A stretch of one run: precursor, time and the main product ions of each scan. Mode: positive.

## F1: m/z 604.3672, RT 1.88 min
88.1123 / 10 | 300.2905 / 8 | 302.1401 / 6 | 325.2050 / 5 |
325.2174 / 4 | 326.2165 / 13 | 515.1712 / 7 | 525.1744 / 4 |
532.3392 / 3 | 604.3645 / 100

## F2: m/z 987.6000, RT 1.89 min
339.2871 / 6 | 367.2843 / 16 | 419.2484 / 2 | 462.2956 / 5 |
480.3085 / 30 | 508.3029 / 17 | 927.4973 / 1 | 987.5980 / 100

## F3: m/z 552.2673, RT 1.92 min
167.9915 / 31 | 411.2978 / 15 | 441.2248 / 38 | 476.2094 / 50 |
491.2656 / 26 | 493.2505 / 28 | 494.2274 / 12 | 506.2624 / 37 |
509.2470 / 45 | 509.2747 / 100

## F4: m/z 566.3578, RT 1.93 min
59.0642 / 4 | 184.0696 / 3 | 185.0766 / 2 | 279.1560 / 1 |
367.2827 / 17 | 484.2041 / 1 | 508.3058 / 18 | 508.3431 / 2 |
549.3027 / 1 | 566.3590 / 100

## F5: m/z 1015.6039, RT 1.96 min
367.2852 / 35 | 475.2690 / 3 | 506.3565 / 3 | 506.3780 / 3 |
508.3122 / 60 | 510.3567 / 26 | 532.3418 / 10 | 1012.3740 / 4 |
1015.6087 / 100

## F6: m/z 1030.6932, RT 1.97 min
184.0724 / 1 | 510.3454 / 4 | 510.3725 / 2 | 532.3345 / 3 |
776.0355 / 1 | 938.5156 / 1 | 1019.7051 / 11 | 1020.7288 / 1 |
1021.7184 / 3 | 1030.6888 / 100

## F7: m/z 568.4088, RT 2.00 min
184.0728 / 11 | 492.3449 / 7 | 510.3565 / 100 | 568.4101 / 15

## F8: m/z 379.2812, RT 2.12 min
204.0806 / 12 | 232.0755 / 89 | 250.0860 / 100 | 269.2268 / 7 |
287.2369 / 12 | 362.2129 / 18 | 379.2850 / 72

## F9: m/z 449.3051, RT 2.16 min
59.0627 / 100 | 88.1114 / 10 | 329.2339 / 11 | 345.2272 / 5 |
367.1918 / 7 | 368.3386 / 6 | 414.3300 / 10 | 431.2852 / 5

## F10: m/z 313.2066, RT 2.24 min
91.0550 / 75 | 149.0233 / 100 | 205.0840 / 29 | 239.0719 / 7 |
295.1926 / 65 | 313.2098 / 5

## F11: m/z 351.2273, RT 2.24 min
107.0474 / 2 | 127.0710 / 20 | 151.0982 / 5 | 152.0995 / 2 |
233.1861 / 1 | 239.1969 / 16 | 310.1695 / 8 | 333.2774 / 6 |
334.3051 / 7 | 351.2272 / 100

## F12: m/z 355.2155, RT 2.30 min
295.1949 / 100 | 338.3055 / 6 | 355.2112 / 14

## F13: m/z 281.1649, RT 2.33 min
121.0262 / 4 | 149.0232 / 59 | 150.0260 / 87 | 151.0279 / 100 |
206.0885 / 6 | 207.0915 / 16 | 281.1634 / 29

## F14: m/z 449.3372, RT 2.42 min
59.0633 / 100 | 131.0818 / 6 | 171.1457 / 8 | 389.2300 / 20 |
391.3647 / 8 | 408.2698 / 23 | 417.3432 / 10 | 431.2619 / 8 |
432.3385 / 13

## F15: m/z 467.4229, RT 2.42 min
59.0607 / 50 | 282.3155 / 29 | 306.2340 / 67 | 309.1493 / 30 |
321.2065 / 38 | 347.2226 / 47 | 407.2103 / 69 | 407.2520 / 100 |
449.3535 / 36 | 449.3990 / 27

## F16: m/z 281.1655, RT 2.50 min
121.0300 / 4 | 122.0323 / 5 | 149.0238 / 51 | 150.0258 / 85 |
151.0281 / 100 | 206.0855 / 7 | 207.0912 / 18 | 281.1655 / 34

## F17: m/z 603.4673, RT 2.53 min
321.2108 / 100 | 395.1727 / 9 | 542.2134 / 9 | 542.2331 / 8 |
543.2560 / 17 | 603.4701 / 83

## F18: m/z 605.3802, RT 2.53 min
280.1586 / 4 | 301.1399 / 61 | 322.2254 / 5 | 327.2252 / 71 |
327.3069 / 4 | 543.2758 / 5 | 544.1925 / 13 | 545.1971 / 3 |
561.2145 / 6 | 605.3732 / 100

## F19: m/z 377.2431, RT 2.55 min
160.9889 / 2 | 214.9667 / 1 | 217.0529 / 3 | 256.9655 / 23 |
261.0366 / 2 | 261.0537 / 2 | 334.1611 / 2 | 336.1827 / 11 |
336.1967 / 4 | 377.2457 / 100

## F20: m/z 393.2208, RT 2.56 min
149.0212 / 4 | 150.0255 / 5 | 151.0272 / 5 | 302.1844 / 5 |
376.2617 / 100 | 393.2230 / 21

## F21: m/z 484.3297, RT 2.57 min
312.3086 / 5 | 341.3052 / 8 | 342.3008 / 10 | 343.3133 / 34 |
424.3299 / 2 | 449.3844 / 4 | 466.3218 / 13 | 466.4307 / 2 |
467.3587 / 2 | 484.3294 / 100

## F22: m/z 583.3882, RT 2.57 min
219.1731 / 100 | 270.2754 / 6 | 271.2815 / 6 | 301.1384 / 12 |
520.2589 / 7 | 523.2540 / 7 | 583.3828 / 94

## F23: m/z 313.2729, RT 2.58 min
91.0545 / 89 | 121.0244 / 6 | 149.0229 / 100 | 205.0852 / 33 |
268.2794 / 7 | 281.2520 / 7 | 313.2707 / 49

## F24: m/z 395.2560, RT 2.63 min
135.0776 / 13 | 149.0597 / 16 | 149.0985 / 6 | 163.1087 / 12 |
179.1059 / 8 | 217.1607 / 5 | 255.1308 / 9 | 273.1810 / 6 |
377.2505 / 6 | 395.2552 / 100

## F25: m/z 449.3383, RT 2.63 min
59.0635 / 44 | 88.1097 / 8 | 171.1447 / 2 | 366.1551 / 7 |
389.2353 / 4 | 449.3396 / 100

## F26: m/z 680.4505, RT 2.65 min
184.0729 / 8 | 495.2682 / 4 | 495.4021 / 16 | 551.3283 / 7 |
607.3865 / 5 | 607.4056 / 3 | 663.4567 / 31 | 680.4433 / 100

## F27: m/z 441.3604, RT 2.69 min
59.0636 / 25 | 88.1117 / 15 | 321.2140 / 54 | 381.2269 / 7 |
381.2733 / 10 | 383.3027 / 100 | 383.3322 / 15 | 423.2799 / 12 |
424.3295 / 6 | 424.3731 / 6

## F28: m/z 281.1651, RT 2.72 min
121.0282 / 5 | 122.0309 / 4 | 149.0238 / 57 | 150.0268 / 91 |
151.0276 / 100 | 205.0830 / 6 | 206.0881 / 7 | 207.0906 / 21 |
281.1637 / 33

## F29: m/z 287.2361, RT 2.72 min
95.0809 / 5 | 107.0468 / 13 | 135.0798 / 20 | 147.0844 / 5 |
149.0984 / 9 | 165.1617 / 5 | 203.1457 / 6 | 245.1547 / 5 |
270.2774 / 100 | 287.2397 / 59

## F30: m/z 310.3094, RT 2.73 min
149.0204 / 7 | 155.1245 / 3 | 187.1107 / 4 | 237.1003 / 5 |
265.1801 / 7 | 268.1522 / 7 | 293.1799 / 25 | 293.2076 / 10 |
293.2757 / 3 | 310.3102 / 100

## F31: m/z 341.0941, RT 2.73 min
59.0619 / 13 | 81.0727 / 6 | 165.0687 / 5 | 228.0863 / 4 |
229.0419 / 8 | 265.0605 / 3 | 282.2779 / 5 | 296.2929 / 20 |
324.3029 / 7 | 341.0892 / 100

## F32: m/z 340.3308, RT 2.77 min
59.0616 / 40 | 60.0676 / 13 | 81.0698 / 6 | 280.3040 / 15 |
305.2554 / 9 | 322.2914 / 9 | 322.3495 / 100 | 323.1422 / 7 |
323.2876 / 35 | 323.3084 / 12

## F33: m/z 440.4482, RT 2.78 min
59.0609 / 9 | 88.1140 / 57 | 380.2571 / 13 | 382.3360 / 9 |
395.2610 / 7 | 405.3262 / 8 | 405.3802 / 37 | 423.3507 / 10 |
423.3865 / 25 | 440.4496 / 100

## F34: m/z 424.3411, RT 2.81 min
133.1032 / 9 | 135.1181 / 5 | 140.1408 / 6 | 297.2581 / 13 |
315.2739 / 35 | 323.2263 / 6 | 333.2862 / 6 | 351.3559 / 7 |
389.3083 / 17 | 407.3200 / 100

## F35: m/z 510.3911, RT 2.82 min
104.1070 / 5 | 167.9798 / 3 | 184.0733 / 8 | 409.2645 / 1 |
449.2423 / 16 | 467.2541 / 1 | 469.2743 / 1 | 492.3582 / 3 |
493.3979 / 2 | 510.3862 / 100

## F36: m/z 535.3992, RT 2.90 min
256.2990 / 97 | 257.3029 / 100

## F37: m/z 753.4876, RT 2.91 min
256.2997 / 11 | 291.2328 / 4 | 741.4379 / 6 | 744.9672 / 93 |
745.4578 / 4 | 753.4834 / 100

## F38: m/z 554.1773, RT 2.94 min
207.0312 / 9 | 223.0645 / 22 | 266.9985 / 15 | 281.0502 / 18 |
355.0690 / 66 | 371.1015 / 100 | 519.1368 / 10 | 537.1566 / 13 |
537.4435 / 8 | 554.1765 / 34

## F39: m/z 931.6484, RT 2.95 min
294.3124 / 4 | 466.3268 / 100 | 466.3594 / 19 | 676.4050 / 4 |
809.7093 / 4 | 931.6572 / 72

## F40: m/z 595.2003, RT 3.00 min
59.0638 / 23 | 164.9235 / 7 | 256.3039 / 11 | 282.3179 / 6 |
317.1159 / 78 | 470.8691 / 5 | 510.2942 / 7 | 533.0348 / 5 |
535.2164 / 8 | 595.2007 / 100

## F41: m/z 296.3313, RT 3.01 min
149.0227 / 100 | 205.0854 / 19 | 279.1572 / 22 | 296.3300 / 28

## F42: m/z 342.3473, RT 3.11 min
301.1409 / 100 | 324.3629 / 33 | 325.3105 / 8

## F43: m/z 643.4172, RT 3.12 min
165.0953 / 4 | 257.3069 / 4 | 291.2310 / 10 | 365.1342 / 12 |
365.2554 / 5 | 571.8430 / 7 | 583.2397 / 6 | 634.9031 / 100 |
635.4154 / 4 | 643.4191 / 95

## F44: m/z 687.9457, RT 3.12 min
121.0643 / 6 | 165.0872 / 5 | 247.2005 / 5 | 292.2480 / 4 |
678.9471 / 14 | 679.4311 / 94 | 687.9439 / 100

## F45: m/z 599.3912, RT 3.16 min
219.0762 / 7 | 219.1764 / 13 | 220.1819 / 11 | 301.1347 / 8 |
321.2333 / 9 | 460.4198 / 6 | 539.1725 / 6 | 539.3086 / 8 |
590.8781 / 100 | 599.3896 / 65

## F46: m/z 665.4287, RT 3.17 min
291.2359 / 11 | 321.2396 / 9 | 321.3036 / 9 | 353.2347 / 5 |
367.2860 / 14 | 605.1791 / 5 | 609.3815 / 9 | 609.4014 / 9 |
647.3853 / 7 | 656.9212 / 100

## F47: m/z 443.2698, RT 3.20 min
308.2384 / 3 | 309.2101 / 79 | 323.2264 / 48 | 341.2311 / 4 |
383.2494 / 26 | 443.2669 / 100

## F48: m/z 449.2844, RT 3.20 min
59.0629 / 21 | 104.9914 / 10 | 315.2224 / 4 | 367.2806 / 100 |
389.2586 / 20 | 449.2860 / 54

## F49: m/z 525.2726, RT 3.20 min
256.2554 / 5 | 391.2085 / 12 | 391.2276 / 7 | 405.2330 / 35 |
409.2196 / 4 | 465.2523 / 100 | 525.2729 / 54

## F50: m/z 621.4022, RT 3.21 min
89.0588 / 3 | 324.3596 / 9 | 342.3670 / 8 | 342.3873 / 6 |
343.3702 / 15 | 352.3281 / 15 | 561.3351 / 4 | 612.8837 / 22 |
612.8998 / 27 | 621.3990 / 100

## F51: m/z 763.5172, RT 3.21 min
309.2083 / 16 | 383.2507 / 7 | 401.2531 / 7 | 419.2191 / 6 |
635.4974 / 11 | 653.5021 / 14 | 690.4584 / 2 | 690.4744 / 3 |
727.5322 / 23 | 763.5131 / 100

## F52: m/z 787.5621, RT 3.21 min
309.2098 / 22 | 383.2471 / 8 | 401.2572 / 4 | 443.2676 / 80 |
635.5003 / 5 | 653.5062 / 9 | 727.5439 / 32 | 787.5621 / 100

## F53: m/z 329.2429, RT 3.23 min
98.9843 / 6 | 174.9942 / 4 | 176.9926 / 4 | 251.0055 / 3 |
253.0038 / 3 | 311.3072 / 4 | 311.3395 / 5 | 311.3632 / 4 |
312.3024 / 2 | 329.2442 / 100

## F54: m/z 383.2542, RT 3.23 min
301.1400 / 34 | 323.2262 / 84 | 324.2275 / 7 | 383.2565 / 100

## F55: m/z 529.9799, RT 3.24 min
58.0670 / 3 | 140.1401 / 6 | 309.2141 / 2 | 417.2800 / 4 |
417.8531 / 4 | 473.9007 / 5 | 473.9218 / 14 | 529.9770 / 100

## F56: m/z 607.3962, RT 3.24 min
301.1410 / 100 | 323.2297 / 25 | 329.2436 / 50 | 547.2440 / 6 |
589.3787 / 5 | 607.3959 / 76

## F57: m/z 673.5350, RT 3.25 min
329.2420 / 100 | 367.2799 / 16 | 389.2643 / 6 | 673.5355 / 95

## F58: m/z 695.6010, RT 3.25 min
350.3080 / 6 | 351.3079 / 100 | 580.5445 / 11 | 695.6052 / 55

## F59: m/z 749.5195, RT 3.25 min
191.1425 / 12 | 367.2875 / 8 | 465.2558 / 29 | 615.4487 / 11 |
629.4780 / 20 | 642.3652 / 8 | 689.4990 / 100 | 696.3965 / 13 |
698.4224 / 24 | 749.5145 / 65

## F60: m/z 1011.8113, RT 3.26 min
309.2222 / 4 | 667.5186 / 76 | 727.5394 / 11 | 1011.8071 / 100

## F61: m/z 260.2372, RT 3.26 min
98.9751 / 37 | 133.0860 / 4 | 140.0010 / 10 | 147.1028 / 5 |
158.9945 / 11 | 159.0317 / 11 | 160.1101 / 3 | 200.0620 / 5 |
243.1346 / 3 | 260.2364 / 100

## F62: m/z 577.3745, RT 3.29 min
270.3058 / 5 | 270.3181 / 13 | 271.3210 / 5 | 280.1652 / 4 |
413.2760 / 7 | 517.1194 / 8 | 519.3275 / 6 | 568.8747 / 40 |
569.3878 / 5 | 577.3776 / 100

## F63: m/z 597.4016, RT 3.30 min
59.0619 / 3 | 88.1165 / 4 | 203.1447 / 6 | 219.1754 / 44 |
270.3183 / 23 | 271.3185 / 12 | 319.1092 / 6 | 328.3197 / 7 |
537.2440 / 4 | 597.4019 / 100

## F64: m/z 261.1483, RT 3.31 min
98.9764 / 100 | 99.9807 / 25 | 133.0999 / 21 | 134.0883 / 17 |
139.9989 / 11 | 141.0014 / 23 | 147.1091 / 12 | 159.0306 / 23 |
160.0319 / 18 | 244.1922 / 27

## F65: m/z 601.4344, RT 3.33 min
271.3248 / 5 | 413.3133 / 17 | 463.2940 / 11 | 481.2109 / 8 |
541.2391 / 20 | 541.3190 / 10 | 541.3937 / 7 | 543.3752 / 5 |
584.4445 / 4 | 601.4322 / 100

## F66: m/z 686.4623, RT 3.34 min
149.0228 / 30 | 167.0324 / 6 | 205.0836 / 8 | 270.3188 / 5 |
279.1585 / 35 | 296.2966 / 6 | 296.3315 / 6 | 391.2839 / 100 |
408.3068 / 7 | 686.4633 / 19

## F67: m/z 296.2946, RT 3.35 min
149.0233 / 100 | 205.0855 / 16 | 279.1591 / 21 | 296.2941 / 17

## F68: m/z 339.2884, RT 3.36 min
59.0619 / 4 | 98.9757 / 2 | 127.0850 / 2 | 158.9908 / 3 |
177.0009 / 2 | 219.0220 / 4 | 256.9639 / 4 | 283.1805 / 2 |
303.2291 / 2 | 339.2885 / 100

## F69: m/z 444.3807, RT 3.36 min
59.0624 / 33 | 270.3082 / 7 | 271.3163 / 7 | 309.2078 / 22 |
310.2109 / 25 | 324.2317 / 20 | 374.2855 / 9 | 384.2561 / 10 |
427.3195 / 18 | 444.3759 / 100

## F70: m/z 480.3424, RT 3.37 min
88.1124 / 22 | 89.1137 / 10 | 167.9923 / 17 | 297.0913 / 8 |
308.3274 / 16 | 326.3435 / 16 | 462.2448 / 13 | 462.3278 / 7 |
463.3788 / 10 | 480.3421 / 100

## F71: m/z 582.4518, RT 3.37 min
270.3141 / 100 | 397.3647 / 30 | 410.3541 / 5 | 477.3429 / 10 |
564.3707 / 15 | 582.4525 / 34

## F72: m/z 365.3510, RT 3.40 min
306.2776 / 1 | 306.3029 / 1 | 306.3172 / 3 | 308.3345 / 19 |
320.2925 / 3 | 334.3128 / 10 | 347.2697 / 1 | 347.3186 / 1 |
348.3253 / 1 | 365.3517 / 100

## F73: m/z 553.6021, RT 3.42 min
270.3155 / 100 | 553.6032 / 17

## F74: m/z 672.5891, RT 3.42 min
282.3152 / 100 | 672.5955 / 27

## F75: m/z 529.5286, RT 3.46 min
256.2643 / 100 | 529.5363 / 64

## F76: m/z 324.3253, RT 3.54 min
100.0767 / 2 | 149.0225 / 14 | 205.0842 / 5 | 223.0998 / 1 |
279.0905 / 1 | 279.1583 / 12 | 282.1778 / 1 | 289.1714 / 1 |
306.2751 / 1 | 324.3259 / 100

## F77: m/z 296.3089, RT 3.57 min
149.0227 / 100 | 205.0846 / 20 | 279.1586 / 22

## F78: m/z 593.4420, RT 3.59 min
133.0855 / 5 | 149.0239 / 3 | 177.1106 / 3 | 284.2969 / 12 |
296.3313 / 48 | 298.3115 / 7 | 310.3151 / 6 | 584.9333 / 19 |
591.5729 / 3 | 593.4412 / 100

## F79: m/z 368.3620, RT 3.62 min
59.0616 / 54 | 88.1134 / 43 | 89.1143 / 31 | 240.1615 / 9 |
323.3275 / 23 | 350.3468 / 16 | 351.2281 / 10 | 351.2912 / 16 |
351.3313 / 31 | 368.3580 / 100

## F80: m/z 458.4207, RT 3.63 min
88.1125 / 34 | 289.1036 / 17 | 315.1814 / 11 | 324.2278 / 20 |
345.1600 / 14 | 346.1613 / 45 | 398.2898 / 21 | 401.2201 / 28 |
402.2290 / 100 | 423.3054 / 23

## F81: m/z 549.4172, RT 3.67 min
133.0851 / 8 | 270.3189 / 24 | 271.3185 / 36 | 273.1160 / 6 |
317.0960 / 10 | 317.1097 / 8 | 414.7633 / 13 | 489.2586 / 48 |
540.9032 / 29 | 549.4120 / 100

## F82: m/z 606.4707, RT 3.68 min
173.1563 / 7 | 233.1742 / 3 | 327.7532 / 2 | 328.3517 / 3 |
328.3694 / 3 | 413.2695 / 3 | 545.3025 / 3 | 597.9551 / 14 |
598.4647 / 3 | 606.4690 / 100

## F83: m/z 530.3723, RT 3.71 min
74.0976 / 8 | 140.1121 / 2 | 140.1415 / 5 | 256.2612 / 3 |
413.2756 / 3 | 417.2852 / 8 | 457.2873 / 2 | 473.9058 / 6 |
474.4231 / 10 | 530.3773 / 100

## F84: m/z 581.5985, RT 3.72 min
125.1063 / 42 | 125.1199 / 6 | 298.3129 / 100 | 298.3508 / 20 |
301.1338 / 29 | 301.1582 / 6 | 302.1297 / 5 | 302.1473 / 6 |
303.1495 / 40 | 581.6046 / 47

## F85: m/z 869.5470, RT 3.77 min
413.2672 / 19 | 479.2693 / 100 | 869.5476 / 87

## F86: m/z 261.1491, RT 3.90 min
98.9766 / 100 | 137.0953 / 21 | 140.0024 / 59 | 141.0065 / 21 |
158.9983 / 99 | 160.0100 / 22 | 160.0343 / 59 | 201.0177 / 17 |
244.1634 / 36 | 261.1504 / 42

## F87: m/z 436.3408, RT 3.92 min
149.0230 / 39 | 167.0340 / 7 | 279.1562 / 8 | 377.1359 / 5 |
391.2830 / 55 | 401.3023 / 4 | 401.3472 / 4 | 419.3197 / 5 |
419.3729 / 16 | 436.3427 / 100

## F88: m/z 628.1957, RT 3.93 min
207.0307 / 9 | 223.0635 / 18 | 266.9951 / 17 | 281.0522 / 26 |
341.0182 / 19 | 355.0703 / 90 | 371.1017 / 100 | 429.0829 / 11 |
445.1187 / 33 | 628.1964 / 79

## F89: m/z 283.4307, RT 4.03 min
71.0878 / 12 | 102.9683 / 26 | 114.9611 / 81 | 150.0227 / 14 |
151.0340 / 36 | 152.0338 / 14 | 163.0255 / 14 | 171.0194 / 29 |
227.0938 / 100 | 265.2098 / 18

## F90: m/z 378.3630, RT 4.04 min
59.0638 / 24 | 100.1120 / 10 | 149.0191 / 6 | 254.2832 / 10 |
257.9648 / 9 | 262.0439 / 4 | 284.3302 / 100 | 333.3148 / 7 |
343.3112 / 10 | 361.2338 / 5

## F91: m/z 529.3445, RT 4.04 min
211.0509 / 6 | 267.1058 / 2 | 267.1213 / 1 | 284.3254 / 2 |
285.3264 / 1 | 361.1563 / 6 | 409.2823 / 1 | 417.2183 / 24 |
473.2866 / 27 | 529.3426 / 100

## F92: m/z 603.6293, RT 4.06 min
284.3297 / 100 | 603.6346 / 39

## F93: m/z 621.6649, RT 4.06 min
284.3308 / 100 | 338.3407 / 20 | 621.6623 / 21

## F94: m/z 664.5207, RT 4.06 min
173.1541 / 28 | 184.0731 / 13 | 233.1678 / 12 | 284.3297 / 100 |
285.3286 / 14 | 496.2812 / 19 | 551.3380 / 23 | 655.9872 / 25 |
656.0120 / 42 | 656.4998 / 21

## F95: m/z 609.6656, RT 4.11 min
284.3308 / 100 | 285.3341 / 4 | 326.3421 / 30 | 609.6664 / 30

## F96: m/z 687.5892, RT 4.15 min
149.0210 / 37 | 150.0262 / 18 | 167.0287 / 11 | 205.0850 / 9 |
279.1583 / 30 | 280.1611 / 17 | 284.3307 / 77 | 391.2839 / 76 |
392.2874 / 100 | 687.5840 / 59

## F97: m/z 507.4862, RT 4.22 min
88.1131 / 19 | 117.0994 / 7 | 284.3214 / 4 | 350.3384 / 39 |
350.3658 / 5 | 420.3846 / 100 | 507.4876 / 65

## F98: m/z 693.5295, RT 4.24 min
173.1525 / 5 | 301.1402 / 5 | 302.1443 / 5 | 303.1495 / 3 |
413.2689 / 9 | 414.2738 / 20 | 415.2732 / 17 | 578.5272 / 4 |
685.0072 / 6 | 693.5297 / 100

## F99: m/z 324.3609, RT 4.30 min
97.1037 / 1 | 111.1223 / 2 | 149.0216 / 11 | 205.0847 / 6 |
223.1074 / 1 | 279.1590 / 12 | 282.1873 / 2 | 289.1819 / 1 |
307.1454 / 2 | 324.3623 / 100

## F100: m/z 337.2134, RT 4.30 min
59.0626 / 100 | 279.0907 / 7 | 337.2134 / 67

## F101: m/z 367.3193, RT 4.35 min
88.1124 / 100 | 89.1162 / 36 | 280.0954 / 6 | 297.3314 / 5 |
322.3127 / 9 | 349.3259 / 11

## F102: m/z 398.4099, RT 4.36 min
59.0653 / 22 | 254.2898 / 8 | 338.3379 / 27 | 339.3418 / 5 |
340.3621 / 45 | 380.3915 / 25 | 381.2720 / 7 | 381.3271 / 10 |
381.3752 / 53 | 398.4066 / 100

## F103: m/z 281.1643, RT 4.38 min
121.0261 / 6 | 149.0226 / 48 | 150.0270 / 73 | 151.0281 / 100 |
206.0900 / 4 | 207.0926 / 17 | 281.1681 / 22

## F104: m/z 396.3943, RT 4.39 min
59.0631 / 21 | 118.1253 / 4 | 254.2839 / 11 | 270.3130 / 4 |
326.3495 / 6 | 336.0201 / 4 | 338.3417 / 60 | 378.3859 / 8 |
379.3555 / 7 | 396.3905 / 100

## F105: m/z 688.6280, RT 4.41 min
270.3147 / 13 | 298.3457 / 100 | 688.6245 / 66

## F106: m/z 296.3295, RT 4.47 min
149.0229 / 100 | 205.0852 / 18 | 279.1582 / 22 | 296.3298 / 12

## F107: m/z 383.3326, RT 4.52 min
184.1783 / 3 | 270.3212 / 2 | 301.1415 / 36 | 324.3391 / 3 |
338.3423 / 2 | 339.0021 / 2 | 383.3320 / 100

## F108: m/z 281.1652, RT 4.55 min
121.0271 / 5 | 149.0225 / 56 | 150.0260 / 88 | 151.0274 / 100 |
205.0847 / 5 | 206.0889 / 10 | 207.0919 / 14 | 281.1638 / 22

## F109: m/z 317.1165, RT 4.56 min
256.9639 / 14 | 282.2533 / 13 | 317.1147 / 100

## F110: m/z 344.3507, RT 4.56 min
98.9831 / 6 | 174.9877 / 6 | 251.0056 / 9 | 284.2939 / 5 |
327.0040 / 10 | 327.0779 / 94 | 327.1920 / 10 | 327.2231 / 6 |
327.3447 / 16 | 344.3484 / 100

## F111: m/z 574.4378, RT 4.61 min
101.1074 / 1 | 102.1280 / 33 | 279.1587 / 2 | 361.1939 / 5 |
417.2608 / 5 | 473.3203 / 11 | 574.4388 / 100

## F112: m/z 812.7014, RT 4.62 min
254.2848 / 8 | 298.3107 / 6 | 340.3217 / 73 | 340.3933 / 100 |
473.3172 / 6 | 474.3214 / 9 | 475.3285 / 6

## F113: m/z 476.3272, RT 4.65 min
250.0741 / 7 | 308.1399 / 10 | 362.1985 / 11 | 363.2003 / 32 |
364.2037 / 31 | 419.2665 / 8 | 420.2679 / 29 | 435.3766 / 8 |
459.2920 / 7 | 476.3301 / 100

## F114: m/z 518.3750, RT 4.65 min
249.0699 / 4 | 305.1310 / 10 | 361.1946 / 44 | 417.2552 / 33 |
473.3168 / 81 | 518.3755 / 100

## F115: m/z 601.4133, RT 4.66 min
87.0578 / 15 | 129.1027 / 74 | 129.1350 / 4 | 495.2860 / 4 |
601.4171 / 100

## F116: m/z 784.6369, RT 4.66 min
361.1915 / 18 | 417.2550 / 33 | 473.3177 / 100 | 784.6370 / 65

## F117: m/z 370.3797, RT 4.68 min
59.0629 / 68 | 282.3156 / 7 | 312.3244 / 41 | 352.3635 / 4 |
352.3969 / 9 | 353.3417 / 5 | 370.3781 / 100

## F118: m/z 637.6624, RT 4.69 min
312.3289 / 12 | 326.2925 / 7 | 326.3416 / 50 | 326.3754 / 17 |
509.1851 / 13 | 509.2048 / 5 | 565.2609 / 11 | 620.4760 / 8 |
621.3124 / 100 | 637.6620 / 27

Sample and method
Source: Mus musculus
Strain: C57BL/6
Treatment: high-fat diet plus streptozotocin, diet reversed to control
Time: 24 weeks of age
Material: dorsal root ganglia
Title: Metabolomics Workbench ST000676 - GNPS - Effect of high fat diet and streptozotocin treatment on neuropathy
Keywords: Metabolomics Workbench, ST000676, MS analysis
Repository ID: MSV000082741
